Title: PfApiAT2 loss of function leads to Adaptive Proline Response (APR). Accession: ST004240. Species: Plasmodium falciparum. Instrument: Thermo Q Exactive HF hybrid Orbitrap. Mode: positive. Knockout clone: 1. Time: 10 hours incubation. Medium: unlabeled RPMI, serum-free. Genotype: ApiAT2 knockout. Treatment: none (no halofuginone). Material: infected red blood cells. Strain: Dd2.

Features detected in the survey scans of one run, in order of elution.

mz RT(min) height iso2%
186.215 11.98 4.9e5 -
187.218 11.98 2.8e5 -
72.081 11.99 1.4e6 -
125.986 12.01 1.1e6 -
215.089 12.01 2.9e5 -
112.051 12.02 2.6e5 -
72.081 12.04 1.4e6 -
112.112 12.05 1.2e6 -
125.986 12.05 1.1e6 -
474.123 12.05 2.7e5 -
186.233 12.05 2.5e5 -
186.213 12.05 5.6e5 -
112.051 12.05 3.9e5 -
214.079 12.06 4.5e5 -
473.119 12.06 1.3e6 -
344.065 12.06 4.0e5 -
187.218 12.06 2.7e5 -
146.172 12.08 3.6e5 -
118.086 12.08 1.5e6 -
125.986 12.10 1.0e6 -
72.081 12.11 1.4e6 -
187.218 12.11 3.2e5 -
124.087 12.11 4.6e5 -
163.133 12.13 1.7e6 -
125.986 12.13 1.0e6 -
146.159 12.14 4.1e5 -
187.218 12.14 2.8e5 -
124.087 12.15 4.6e5 -
187.218 12.16 2.7e5 -
146.154 12.17 2.5e5 -
72.081 12.20 1.1e6 -
112.112 12.20 1.1e6 -
186.213 12.20 5.5e5 -
104.107 12.21 2.5e5 -
146.159 12.23 3.9e5 -
72.081 12.24 1.3e6 -
125.986 12.24 1.0e6 -
163.133 12.24 1.6e6 -
72.081 12.27 1.2e6 -
124.087 12.27 5.4e5 -
187.218 12.27 3.0e5 -
112.112 12.29 1.2e6 -
163.133 12.30 1.6e6 -
72.081 12.30 1.5e6 -
186.213 12.30 5.5e5 -
83.060 12.30 4.1e5 -
131.118 12.31 2.4e5 -
186.213 12.33 5.3e5 -
187.218 12.33 2.4e5 -
72.081 12.34 1.3e6 -
118.086 12.35 1.4e6 -
187.218 12.36 2.7e5 -
141.000 12.38 2.2e6 -
72.081 12.38 1.2e6 -
112.112 12.40 1.1e6 -
125.986 12.40 1.1e6 -
186.230 12.40 6.3e5 -
187.218 12.40 2.7e5 -
214.100 12.40 4.1e5 -
187.218 12.43 2.8e5 -
124.087 12.45 4.1e5 -
186.213 12.45 5.2e5 -
146.159 12.46 3.7e5 -
131.163 12.47 4.9e5 -
146.172 12.47 3.7e5 -
72.081 12.50 1.1e6 -
187.218 12.50 2.9e5 -
124.087 12.51 3.7e5 -
163.133 12.52 1.7e6 -
186.214 12.52 5.2e5 -
124.087 12.54 4.2e5 -
118.086 12.54 1.3e6 -
72.081 12.55 1.2e6 -
107.070 12.55 3.9e5 -
146.160 12.56 3.2e5 -
186.214 12.58 5.1e5 -
112.112 12.59 1.0e6 -
187.218 12.59 2.7e5 -
216.096 12.59 2.7e5 -
118.086 12.61 1.3e6 -
187.218 12.62 2.6e5 -
125.986 12.63 1.1e6 -
118.086 12.65 1.3e6 -
146.159 12.66 3.4e5 -
112.112 12.67 1.0e6 -
186.213 12.67 5.2e5 -
146.154 12.69 2.4e5 -
124.087 12.69 4.2e5 -
186.214 12.71 4.7e5 -
187.218 12.71 2.9e5 -
72.081 12.72 1.1e6 -
72.081 12.74 1.0e6 -
118.086 12.75 1.1e6 -
112.112 12.75 8.0e5 -
684.682 12.77 3.6e5 -
760.756 12.77 5.4e5 -
684.380 12.77 2.4e5 -
112.112 12.78 8.2e5 -
72.081 12.78 1.1e6 -
125.986 12.79 1.0e6 -
760.422 12.79 5.9e5 -
186.215 12.79 5.0e5 -
684.580 12.79 3.4e5 -
684.480 12.79 2.6e5 -
112.112 12.79 8.3e5 -
760.311 12.79 5.9e5 -
186.213 12.79 5.2e5 -
760.199 12.79 3.6e5 -
124.087 12.79 3.2e5 -
118.065 12.79 6.7e5 -
187.218 12.79 2.4e5 -
118.086 12.80 1.2e6 -
760.867 12.80 3.4e5 -
684.781 12.81 2.8e5 -
187.218 12.82 2.6e5 -
72.081 12.83 9.5e5 -
684.481 12.84 2.6e5 -
118.086 12.85 1.2e6 -
72.081 12.86 1.1e6 -
125.986 12.86 1.1e6 -
186.229 12.86 4.9e5 -
760.756 12.86 2.8e5 -
187.218 12.87 2.5e5 -
187.218 12.88 2.7e5 -
141.958 12.89 7.7e5 -
186.213 12.89 5.4e5 -
124.087 12.89 3.8e5 -
112.112 12.90 9.0e5 -
186.233 12.90 2.4e5 -
125.986 12.91 9.7e5 -
112.112 12.93 7.2e5 -
124.087 12.95 3.1e5 -
72.081 12.96 1.0e6 -
112.112 12.96 8.4e5 -
187.218 12.96 2.9e5 -
112.112 13.00 9.6e5 -
186.213 13.00 5.2e5 -
163.133 13.00 1.6e6 -
118.086 13.00 1.3e6 -
125.986 13.00 1.1e6 -
124.087 13.00 4.0e5 -
187.218 13.02 3.0e5 -
72.081 13.04 1.1e6 -
125.986 13.04 1.2e6 -
112.112 13.04 9.9e5 -
141.958 13.04 8.2e5 -
84.960 13.04 4.6e5 -
118.086 13.08 1.2e6 -
125.986 13.10 1.0e6 -
186.214 13.10 5.5e5 -
186.213 13.12 5.0e5 -
187.218 13.12 3.0e5 -
141.958 13.13 7.4e5 -
118.086 13.14 1.3e6 -
112.112 13.14 8.4e5 -
118.065 13.14 7.0e5 -
186.230 13.14 5.8e5 -
146.160 13.16 2.6e5 -
186.213 13.17 5.4e5 -
215.088 13.19 2.8e5 -
125.986 13.23 1.1e6 -
188.228 13.23 7.6e5 -
187.218 13.23 2.9e5 -
72.081 13.24 9.5e5 -
217.107 13.24 6.4e5 -
75.100 13.24 2.8e5 -
118.086 13.26 1.4e6 -
112.112 13.26 7.9e5 -
158.154 13.26 5.2e5 -
124.087 13.26 4.2e5 -
75.100 13.26 2.7e5 -
72.081 13.26 9.4e5 -
72.081 13.29 8.7e5 -
72.081 13.31 9.7e5 -
186.213 13.31 5.5e5 -
187.218 13.31 2.9e5 -
118.086 13.33 1.3e6 -
141.958 13.33 8.0e5 -
280.187 13.33 4.1e5 -
187.218 13.34 2.5e5 -
186.233 13.36 2.8e5 -
279.685 13.37 1.2e6 -
112.112 13.37 7.7e5 -
186.213 13.37 6.4e5 -
146.159 13.37 3.2e5 -
163.133 13.37 1.8e6 -
72.081 13.37 1.0e6 -
125.986 13.37 9.3e5 -
72.081 13.38 8.3e5 -
149.023 13.39 5.0e5 -
125.986 13.39 1.1e6 -
141.958 13.39 8.3e5 -
112.112 13.39 7.7e5 -
131.162 13.39 7.7e5 -
186.214 13.39 5.8e5 -
187.218 13.39 3.1e5 -
204.226 13.39 2.5e5 -
186.213 13.42 5.7e5 -
214.081 13.42 3.9e5 -
83.060 13.42 3.7e5 -
187.218 13.42 3.3e5 -
72.081 13.46 8.4e5 -
186.214 13.48 4.8e5 -
72.081 13.51 8.4e5 -
118.086 13.51 1.3e6 -
187.218 13.52 2.9e5 -
124.087 13.52 3.2e5 -
125.986 13.53 1.0e6 -
186.213 13.53 5.6e5 -
72.081 13.54 8.4e5 -
187.218 13.54 2.8e5 -
203.223 13.56 2.3e6 -
125.986 13.56 1.1e6 -
112.112 13.56 8.1e5 -
187.218 13.56 3.9e5 -
200.201 13.56 3.2e5 -
279.158 13.56 2.8e5 -
141.958 13.57 9.2e5 -
124.087 13.57 3.6e5 -
215.089 13.61 3.0e5 -
112.112 13.63 6.9e5 -
187.218 13.64 3.2e5 -
72.081 13.65 8.8e5 -
118.086 13.65 1.1e6 -
141.958 13.65 8.8e5 -
216.096 13.66 2.6e5 -
187.218 13.66 3.1e5 -
124.087 13.69 3.8e5 -
125.986 13.69 9.5e5 -
112.112 13.69 7.2e5 -
186.213 13.69 6.1e5 -
146.980 13.69 2.8e5 -
214.080 13.70 4.3e5 -
187.218 13.71 3.2e5 -
216.095 13.72 2.5e5 -
186.213 13.72 5.4e5 -
187.218 13.73 2.8e5 -
72.081 13.73 7.1e5 -
118.086 13.75 1.1e6 -
72.081 13.75 7.7e5 -
72.081 13.80 7.2e5 -
118.086 13.81 1.0e6 -
186.213 13.81 5.6e5 -
186.214 13.82 5.1e5 -
187.218 13.83 2.7e5 -
187.218 13.84 2.4e5 -
216.096 13.85 2.3e5 -
757.250 13.87 3.8e5 -
758.349 13.93 3.7e5 -
757.599 13.94 4.1e5 -
798.367 13.94 3.7e5 -
798.210 13.95 3.3e5 -
757.698 13.96 4.6e5 -
798.155 13.96 3.4e5 -
799.472 13.96 2.9e5 -
723.429 13.96 2.6e5 -
796.262 13.96 2.6e5 -
689.593 13.98 3.0e5 -
794.098 13.98 2.4e5 -
688.499 13.98 9.0e5 -
799.419 13.98 2.4e5 -
794.835 13.98 2.4e5 -
720.380 13.98 2.3e5 -
798.682 13.99 2.3e5 -
720.999 13.99 2.9e5 -
799.206 13.99 2.6e5 -
795.521 13.99 2.4e5 -
755.196 14.00 3.2e5 -
689.636 14.00 3.4e5 -
797.209 14.02 2.1e6 -
758.549 14.02 5.0e5 -
756.646 14.02 3.7e5 -
794.364 14.02 2.7e5 -
794.629 14.02 2.6e5 -
798.629 14.02 2.6e5 -
721.428 14.02 1.4e6 -
756.592 14.02 3.0e5 -
658.479 14.03 5.0e5 -
758.700 14.03 3.9e5 -
719.285 14.03 2.9e5 -
794.678 14.03 2.8e5 -
689.452 14.03 2.8e5 -
755.297 14.03 2.6e5 -
794.889 14.03 2.4e5 -
793.099 14.03 2.3e5 -
757.348 14.04 2.4e6 -
722.475 14.04 2.7e5 -
688.409 14.04 9.0e5 -
794.315 14.04 3.6e5 -
794.469 14.04 2.9e5 -
754.498 14.04 2.7e5 -
759.397 14.04 2.6e5 -
794.161 14.04 2.5e5 -
758.946 14.04 2.3e5 -
688.499 14.05 1.0e6 -
688.271 14.05 3.6e5 -
796.470 14.05 3.0e5 -
631.168 14.05 2.6e5 -
794.213 14.05 4.1e5 -
796.734 14.05 4.1e5 -
687.820 14.05 3.8e5 -
721.620 14.05 3.6e5 -
718.567 14.05 3.1e5 -
758.649 14.05 2.8e5 -
793.838 14.05 2.7e5 -
754.949 14.05 2.6e5 -
753.695 14.05 2.5e5 -
753.393 14.05 2.4e5 -
755.595 14.06 3.7e5 -
796.892 14.06 1.6e6 -
797.526 14.06 6.7e5 -
757.699 14.06 5.3e5 -
722.521 14.06 5.2e5 -
754.897 14.06 4.9e5 -
794.371 14.06 4.4e5 -
796.417 14.06 3.8e5 -
799.208 14.06 3.3e5 -
756.601 14.07 4.3e5 -
793.996 14.07 3.7e5 -
720.333 14.07 2.9e5 -
758.746 14.07 2.6e5 -
759.994 14.07 2.6e5 -
758.796 14.07 2.5e5 -
797.262 14.07 2.0e6 -
796.364 14.07 5.1e5 -
754.997 14.07 3.9e5 -
755.546 14.07 2.9e5 -
722.428 14.07 2.9e5 -
796.945 14.07 1.9e6 -
688.636 14.07 9.4e5 -
721.476 14.07 9.2e5 -
722.332 14.07 6.4e5 -
798.313 14.07 6.3e5 -
722.238 14.07 4.7e5 -
794.265 14.07 4.2e5 -
756.949 14.07 3.8e5 -
796.104 14.07 2.7e5 -
718.380 14.07 2.5e5 -
796.840 14.08 1.1e6 -
796.788 14.08 6.1e5 -
796.260 14.08 5.7e5 -
720.952 14.08 4.2e5 -
794.890 14.08 3.9e5 -
689.681 14.08 3.8e5 -
718.519 14.08 3.0e5 -
754.345 14.08 2.9e5 -
794.996 14.08 2.8e5 -
795.470 14.08 2.5e5 -
753.896 14.08 2.3e5 -
688.454 14.08 8.0e5 -
798.473 14.08 5.0e5 -
722.191 14.08 4.2e5 -
658.827 14.08 3.0e5 -
798.261 14.09 6.8e5 -
658.696 14.09 5.1e5 -
688.728 14.09 5.0e5 -
720.664 14.09 3.7e5 -
756.697 14.09 2.7e5 -
721.094 14.09 1.1e6 -
721.525 14.09 7.7e5 -
688.363 14.09 5.8e5 -
658.478 14.09 3.2e5 -
720.715 14.09 2.7e5 -
631.251 14.09 2.7e5 -
721.381 14.10 2.3e6 9
794.680 14.10 5.3e5 -
796.155 14.10 4.8e5 -
794.787 14.10 4.6e5 -
798.523 14.10 3.8e5 -
631.083 14.10 2.6e5 -
755.847 14.10 2.6e5 -
792.360 14.10 2.4e5 -
721.285 14.10 1.8e6 -
721.333 14.10 1.7e6 -
688.545 14.10 1.2e6 -
688.591 14.10 1.0e6 -
720.475 14.10 4.9e5 -
794.050 14.10 3.1e5 -
719.523 14.10 2.6e5 -
795.579 14.10 2.5e5 -
721.189 14.11 1.7e6 -
757.499 14.11 1.4e6 -
757.098 14.11 1.2e6 -
721.570 14.11 8.2e5 -
658.612 14.11 6.6e5 -
719.142 14.11 5.0e5 -
758.599 14.11 4.5e5 -
756.594 14.11 3.9e5 -
756.395 14.11 3.8e5 -
794.733 14.11 3.6e5 -
755.398 14.11 3.5e5 -
757.797 14.11 3.4e5 -
687.678 14.11 2.9e5 -
757.449 14.11 2.0e6 -
797.474 14.11 5.2e5 -
757.649 14.11 4.7e5 -
758.248 14.11 4.0e5 -
755.749 14.11 2.9e5 -
722.617 14.11 2.6e5 -
658.654 14.11 6.8e5 -
